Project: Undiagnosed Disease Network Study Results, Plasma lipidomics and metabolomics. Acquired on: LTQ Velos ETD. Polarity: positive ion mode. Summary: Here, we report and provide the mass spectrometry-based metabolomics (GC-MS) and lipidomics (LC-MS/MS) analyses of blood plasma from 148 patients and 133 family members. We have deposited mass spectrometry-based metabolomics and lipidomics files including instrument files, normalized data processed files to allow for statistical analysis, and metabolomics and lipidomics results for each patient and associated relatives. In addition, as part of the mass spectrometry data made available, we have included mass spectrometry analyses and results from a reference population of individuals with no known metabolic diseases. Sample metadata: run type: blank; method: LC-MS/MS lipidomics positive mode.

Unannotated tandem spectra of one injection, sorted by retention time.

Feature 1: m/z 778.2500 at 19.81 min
strong (>30%): 761.5584 760.6350 743.6293 742.9800 449.0458 448.0411 447.0248 431.0519 374.0719 373.0854 372.0190 371.1284 356.9521
medium (5-30%): 759.5148 523.1080 521.0565 375.0294 356.0819

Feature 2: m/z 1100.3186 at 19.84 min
strong (>30%): 1083.7151 1070.8478 1064.8027 1057.6827 1037.2257 1000.5296 963.2877 928.9850 905.8202 806.6526 784.3996 783.6978 771.7622 767.3420 711.7126 493.2610 490.4651 353.2816

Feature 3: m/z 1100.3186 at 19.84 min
strong (>30%): 1082.9686 998.4688 930.5529 925.8590 839.3091 399.1807
medium (5-30%): 1083.8336 1064.7607 1042.3260 1032.4840 1027.8807 965.4598 964.4611 927.5378 917.2249 586.7073 529.5740 289.3445

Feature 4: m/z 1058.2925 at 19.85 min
strong (>30%): 1022.4698 503.0441 429.9976 429.0294 356.0445 355.0167 340.9340 282.0159 280.9948
medium (5-30%): 1041.4247 1023.9793 1021.6615 637.1545 564.0766 504.0856 489.9506 414.8609 371.0818

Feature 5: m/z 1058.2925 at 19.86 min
strong (>30%): 503.1164 429.0727 355.0652 280.9408
medium (5-30%): 1040.7354 1039.9004 1023.1666 1021.1431 998.1352 912.6088 724.9983 653.0148 562.9151 489.2037 445.0750 371.0300 340.9580 266.9213

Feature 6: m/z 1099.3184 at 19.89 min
strong (>30%): 1082.1582 1081.0677 1063.0829 1061.5557 1041.8331 993.7941 987.8859 978.1428 925.6529 809.9948 714.6103 701.8213 682.0789 669.5712 661.4446 655.8014 629.7303 491.0468

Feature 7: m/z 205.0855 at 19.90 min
strong (>30%): 163.8578 148.9299
medium (5-30%): 187.0625 162.9791 105.0622 104.0415
weak (<5%): 181.9265 177.0588 173.9430 146.0647 145.0208 95.1112 85.1109

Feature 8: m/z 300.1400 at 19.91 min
strong (>30%): 283.2120 266.2717 240.0356
medium (5-30%): 283.9501 271.8677 258.2678 217.1910 212.2201 206.1520 202.1089 182.1113 171.9704 168.1890

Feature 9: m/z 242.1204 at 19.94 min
strong (>30%): 224.2139 181.9199
medium (5-30%): 223.2782 207.1688 206.2588 201.0138 200.1867 199.1523 182.9762 169.0253 97.0339
weak (<5%): 168.0950 166.1867 144.0231 133.9225 123.1144 121.0520 118.9454

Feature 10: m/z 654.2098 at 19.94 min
strong (>30%): 355.0700 299.0616 281.0512 223.0638
medium (5-30%): 297.0824 285.0101 225.0429
weak (<5%): 475.0038 415.0383 400.9850 371.1015 359.0281 341.0179 266.9991 239.0948 221.0846 207.0317 149.0449

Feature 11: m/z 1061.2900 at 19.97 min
strong (>30%): 1026.0314 1024.7642 564.0337 429.1869
medium (5-30%): 1043.8821 1042.6224 1002.3970 786.9005 714.0161 656.1316 653.9254 566.0557 565.1340 562.9451 491.0959 358.2177 357.1015 356.0521

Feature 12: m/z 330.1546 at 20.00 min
strong (>30%): 313.1337 311.9503 207.1427 185.9318
medium (5-30%): 295.2126 288.8577 271.1135 270.1307 268.2517 258.1266 252.1031 251.2221 197.0203 195.1964 169.1386 163.0183 161.0849 145.1777

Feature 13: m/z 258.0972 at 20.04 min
strong (>30%): 241.1479 240.2018 198.8582
medium (5-30%): 235.8239 223.0908 216.8930 216.0715 212.1130 201.0681 199.8265 189.8893 173.1404 163.1808
weak (<5%): 222.1111 213.0436 183.9969 140.1129 111.0132

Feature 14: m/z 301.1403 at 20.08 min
strong (>30%): 284.1018 283.1424 240.1638
medium (5-30%): 263.2000 259.9347 259.1097 255.1681 245.2396 243.2403 239.2145 213.1188 210.8300 187.1298 179.1949
weak (<5%): 266.1110 242.1626 227.1734 178.0592

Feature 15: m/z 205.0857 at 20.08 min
strong (>30%): 205.0862 163.9681
medium (5-30%): 182.9638 105.0737 104.0704
weak (<5%): 119.0643 94.9690

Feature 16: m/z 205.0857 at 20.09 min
strong (>30%): 163.8911 148.9671
medium (5-30%): 187.1187 104.1112
weak (<5%): 188.0872 181.8337 161.1684 145.0334 135.1736 109.0929 105.1121 95.1135

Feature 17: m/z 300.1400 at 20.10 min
strong (>30%): 283.1117 282.1474
medium (5-30%): 283.7550 264.1295 254.1481 253.1195 240.0686 212.0112 210.1967 175.0254 168.0887 142.1685 141.0182 130.0920 125.0347 106.0394 97.1122
weak (<5%): 247.2341

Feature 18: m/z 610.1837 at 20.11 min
strong (>30%): 355.0707 221.0848
medium (5-30%): 415.0378 400.9854 356.0711 299.0624 285.0103 281.0518 266.9996 239.0956 149.0452
weak (<5%): 489.0570 418.9960 344.9776 326.9668 225.0433 167.0558 147.0659

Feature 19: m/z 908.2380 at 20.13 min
strong (>30%): 359.0286 355.0701 341.0182 285.0101 281.0515
medium (5-30%): 429.0893 371.1028 299.0612 266.9986 225.0430 223.0639 149.0451
weak (<5%): 770.5138 574.2963 415.0367 399.3290 288.9298 128.8403

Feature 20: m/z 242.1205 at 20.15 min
strong (>30%): 224.1369 223.1985 182.0482
medium (5-30%): 225.1900 214.2625 207.2318 205.1102 200.9257 200.0974 199.1782 196.1833 184.0049 183.0878 168.8996 107.9762 100.1392
weak (<5%): 194.1336 128.0257

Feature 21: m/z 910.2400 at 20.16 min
strong (>30%): 447.1254 446.1499 445.0273 431.0920 430.0267 429.0499 373.0733 372.1420 371.0060 357.0122 355.9942 355.0679 341.0477 280.9694
medium (5-30%): 521.2548 519.0324 343.0497 283.0909

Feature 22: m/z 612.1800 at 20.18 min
strong (>30%): 357.0679 356.0710 355.0705 221.0846
medium (5-30%): 417.0351 402.9827 301.0591 299.0620 287.0072 286.0106 285.0101 283.0487 282.0520 281.0515 239.0954 223.0810 222.0852 149.0450

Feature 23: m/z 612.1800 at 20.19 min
strong (>30%): 356.9923 356.0092 355.0055
medium (5-30%): 579.1478
weak (<5%): 595.1035 578.4634 490.9738 416.9710 373.1116 372.0132 371.1150 283.0491 282.0937 281.0059 269.0433 266.9211 223.0397 220.9939

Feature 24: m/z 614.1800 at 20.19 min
strong (>30%): 359.0654 358.0679 357.0676 356.0708
medium (5-30%): 419.0325 404.9798 402.9817 355.0703 301.0590 287.0069 285.0097 283.0482 268.9962 223.0808 222.0848 221.0843 151.0417 149.0449

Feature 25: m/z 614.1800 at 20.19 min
strong (>30%): 359.0554 358.0638 357.0670 356.0627
medium (5-30%): 581.1741 355.0832 283.0623
weak (<5%): 597.1902 580.1600 375.0577 374.0894 373.0720 285.0571 284.0376 282.1177 281.0051 223.0811 221.1477

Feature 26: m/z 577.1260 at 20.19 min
strong (>30%): 400.9844 355.0696 299.0624 285.0099 281.0511 239.0947 221.0843 149.0449
medium (5-30%): 418.9952 415.0358 391.3845 344.9763 326.9669 291.9333 267.0002 225.0435 167.0554 147.0655

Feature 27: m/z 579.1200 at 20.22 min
strong (>30%): 491.0456 417.1312 415.2349 357.0545 355.1061 301.0601 282.1837 281.0788 221.0908
medium (5-30%): 562.7493 541.2692 519.3715 458.8037 416.0710 356.1613 240.0662 223.0204 222.0792

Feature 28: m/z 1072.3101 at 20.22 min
strong (>30%): 1037.1471 503.0799 428.9745 355.0011
medium (5-30%): 1036.3069 1035.3286 1021.0688 576.8092 519.0876 445.0770 371.0900 340.9416 325.0341 299.0096 284.8841 280.9666 266.9108 250.9312

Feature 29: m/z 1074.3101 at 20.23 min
strong (>30%): 1038.9857 429.0877 355.1131
medium (5-30%): 1037.4008 577.1758 505.1348 504.2061 503.0741 447.1485 445.0951 431.0922 430.1259 371.2455 357.1314 356.1240 341.0630 281.0950 267.1193

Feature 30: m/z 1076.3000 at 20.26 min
strong (>30%): 1041.1318 357.1388 355.0213
medium (5-30%): 1039.8523 507.1556 505.2404 504.4742 503.1505 447.1220 431.1422 430.0674 429.0857 371.1520 356.0830 341.0670 282.0420 269.1555 267.0145

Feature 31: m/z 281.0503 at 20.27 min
strong (>30%): 263.2178 239.2701 207.1290 205.0779 175.0752 140.9624 97.0509
medium (5-30%): 267.0417 264.0678 245.1642 235.1075 217.2334 206.2178 193.0091 149.9672 123.0333 121.1036 104.9683

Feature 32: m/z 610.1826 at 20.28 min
strong (>30%): 355.0702
medium (5-30%): 415.0373 400.9846 299.0619 285.0099 281.0513 266.9991 239.0952 221.0845 149.0449
weak (<5%): 489.0570 418.9949 344.9765 339.0381 326.9665 225.0432 167.0556 147.0656

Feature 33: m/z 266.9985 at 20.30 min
strong (>30%): 249.2291 193.2094 176.0508 169.0618
medium (5-30%): 248.1443 230.9746 225.8665 208.9617 207.1108 197.2324 185.2209 153.0972 123.1317 122.0534 120.9512
weak (<5%): 250.9577 180.1762 177.1782

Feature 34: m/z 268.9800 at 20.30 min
strong (>30%): 268.9817
weak (<5%): 229.9243 126.1599

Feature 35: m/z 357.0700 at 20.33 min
strong (>30%): 286.9435 268.9026
medium (5-30%): 341.0199 286.0236 284.9496 271.0301 267.9775 266.9175
weak (<5%): 341.7336 339.9355 339.0923 301.2619 291.2800 277.2323 271.8736 265.1979 257.1551 197.0244

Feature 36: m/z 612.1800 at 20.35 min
strong (>30%): 357.0678 356.0705 355.0702 221.0845
medium (5-30%): 417.0348 402.9828 301.0596 299.0621 287.0072 286.0101 285.0100 283.0486 281.0512 266.9986 239.0950 223.0809 222.0848 149.0448

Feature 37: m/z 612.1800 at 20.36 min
strong (>30%): 357.1010 356.1280 355.1185
medium (5-30%): 578.9961
weak (<5%): 595.2397 417.1311 373.1107 372.1582 371.1142 354.2827 283.1957 282.1917 281.0813 269.1140 267.0846 223.1254 222.0894 221.2015

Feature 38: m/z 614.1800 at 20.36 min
strong (>30%): 359.0656 358.0681 357.0677
medium (5-30%): 419.0306 417.0341 404.9804 402.9816 356.0703 355.0697 301.0591 287.0067 285.0095 283.0482 223.0809 222.0853 221.0844 151.0416 149.0448

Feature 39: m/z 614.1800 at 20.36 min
strong (>30%): 359.0325 358.0220 357.0113 356.0371
medium (5-30%): 597.0454 581.0641 355.0341 282.9661
weak (<5%): 491.8052 375.1120 374.1501 373.1366 285.0104 283.9931 282.0876 281.0822 268.8940 267.0720

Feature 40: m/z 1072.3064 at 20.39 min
strong (>30%): 1037.3518 1036.6431 503.1454 445.0844 429.1397 355.1194
medium (5-30%): 1035.5903 1020.5456 577.1700 519.0651 371.1873 355.7386 340.9847 325.0728 284.8662 281.0514 269.1900 267.0823

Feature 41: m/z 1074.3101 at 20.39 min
strong (>30%): 1039.2969 1037.9635 504.1870 429.0079 356.1222 355.0945
medium (5-30%): 1038.6674 503.2032 445.2072 430.1196 373.1818 371.1008 357.1422 341.3000 325.0910 299.3375 282.0815 267.1550

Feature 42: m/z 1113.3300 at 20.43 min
strong (>30%): 1095.0573 1075.8771 1055.8885 1028.3046 1024.6823 1022.0041 928.0575 852.9036 811.6101 720.6185 609.3813 564.1632
medium (5-30%): 1077.7651 1011.8947 909.5577 884.7064 825.1763 471.3942

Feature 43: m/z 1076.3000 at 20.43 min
strong (>30%): 1041.2024 1040.2207 1039.3682 357.0795 356.0820 355.1900
medium (5-30%): 1074.7054 507.0507 505.0578 504.2056 503.1241 432.0747 431.1016 430.0337 429.1984 344.0620 327.8046 283.1117

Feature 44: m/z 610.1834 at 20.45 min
strong (>30%): 355.0700
medium (5-30%): 415.0368 400.9846 299.0618 285.0098 281.0513 266.9991 239.0951 221.0844 149.0449
weak (<5%): 489.0566 418.9948 344.9769 341.0189 326.9659 225.0431 167.0557 147.0656

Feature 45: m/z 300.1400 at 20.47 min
strong (>30%): 283.1568 282.1516 167.9924
medium (5-30%): 284.3470 271.7805 268.0539 259.7600 258.0693 254.2653 244.2174 240.1466 230.1972 227.0068 219.7603 212.1360 197.2195 188.0586
weak (<5%): 168.9597

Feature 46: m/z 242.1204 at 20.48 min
strong (>30%): 224.1122 181.8965
medium (5-30%): 225.2634 200.0794 199.2067 183.1369
weak (<5%): 214.1397 205.8946 201.1207 171.0566 168.9701 147.9253 142.0792 128.1183 124.0106 110.1291 109.0426 106.0225

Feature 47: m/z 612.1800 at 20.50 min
strong (>30%): 357.0677 356.0706 355.0700 221.0844
medium (5-30%): 417.0348 402.9825 301.0593 299.0614 287.0067 286.0098 285.0098 283.0482 281.0510 266.9987 239.0952 223.0806 222.0851 149.0448

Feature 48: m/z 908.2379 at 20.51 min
strong (>30%): 359.0289 355.0701 341.0178 285.0098 281.0513
medium (5-30%): 429.0892 299.0616 266.9992 225.0431 223.0640 149.0450
weak (<5%): 415.0385 371.1011 297.0840 221.0840 207.0327 167.0567 147.0650

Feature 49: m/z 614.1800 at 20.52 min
strong (>30%): 359.0218 358.0179 357.0375
medium (5-30%): 597.3840 596.4781 581.0619 415.2577 356.0536 355.0181 283.0758
weak (<5%): 595.0971 579.3147 375.0805 373.0758 268.9956 266.9727 223.1145 220.9854

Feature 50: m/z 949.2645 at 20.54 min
strong (>30%): 932.7281 931.5822
medium (5-30%): 930.6495 914.7983 913.6515 903.4588 891.6293 890.7316 889.5954 888.5685 886.1368 813.0420 789.0624 671.6696 529.2579 415.2952 385.2776 353.2229

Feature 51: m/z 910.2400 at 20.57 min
strong (>30%): 359.0294 357.0675 356.0710 355.0702 341.0181 299.0614 281.0512 223.0637
medium (5-30%): 361.0268 360.0280 343.0170 342.0178 285.0097 283.0478 282.0524 266.9990 225.0436 149.0449

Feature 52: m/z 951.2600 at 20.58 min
strong (>30%): 933.7271 932.7532
medium (5-30%): 939.0674 916.4643 915.6768 894.0236 892.7008 888.1459 864.4668 863.8124 858.7727 833.3693 817.3551 815.5258 805.5709 765.4415 615.7826 355.0584

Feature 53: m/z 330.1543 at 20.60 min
strong (>30%): 313.1718 312.2144 207.0741 186.0560
medium (5-30%): 311.1491 302.9082 288.3004 272.2829 270.0589 269.2812 268.2587 258.2687 256.2023 255.1473 199.9118 184.1101 145.0612 138.0877

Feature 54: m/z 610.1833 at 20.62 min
strong (>30%): 355.0699 221.0844
medium (5-30%): 415.0370 400.9843 299.0616 285.0098 281.0512 266.9990 239.0952 149.0448
weak (<5%): 489.0559 418.9950 344.9770 339.0378 326.9659 225.0428 167.0554 147.0656

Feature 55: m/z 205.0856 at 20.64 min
strong (>30%): 164.0495 148.9731
medium (5-30%): 187.0279 105.1146
weak (<5%): 188.0171 182.2127 177.1669 175.8359 145.0577 121.0470 109.0796

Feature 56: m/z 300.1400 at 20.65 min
strong (>30%): 283.2812 282.2579
medium (5-30%): 272.1010 269.8909 265.2820 260.0681 257.7859 252.9205 240.2776 237.0275 227.8734 212.1828 190.1029 178.8189 171.1407 168.0063 139.1603 97.0835

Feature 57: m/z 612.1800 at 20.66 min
strong (>30%): 357.0678 356.0704 355.0701 221.0845
medium (5-30%): 417.0357 402.9821 301.0591 299.0621 287.0071 286.0099 285.0099 283.0484 281.0514 266.9993 239.0951 223.0809 222.0849 149.0449

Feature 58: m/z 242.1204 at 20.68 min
strong (>30%): 181.9588
medium (5-30%): 225.1060 223.9455 205.0301 200.0665 184.9861 182.9591 169.1913 109.0383
weak (<5%): 210.0915 207.1848 200.8853 196.1089 180.9138 170.1706 166.1133 125.0910 106.1288

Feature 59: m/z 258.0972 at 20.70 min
strong (>30%): 241.2538 240.2776 199.0793
medium (5-30%): 223.0682 222.0193 216.2445 212.0747 197.9597 189.9662 186.2262 182.1808 170.1905 144.9102 127.9492
weak (<5%): 216.9426 197.1189 169.1266 153.1740

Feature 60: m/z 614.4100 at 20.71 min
strong (>30%): 597.4047 359.0388 358.0612 357.0524
medium (5-30%): 596.6600 595.5968 584.2487 581.1917 579.3649 554.3380 415.2606 356.0584 355.0271
weak (<5%): 572.3143 373.1319 283.1455 281.1194 223.1613
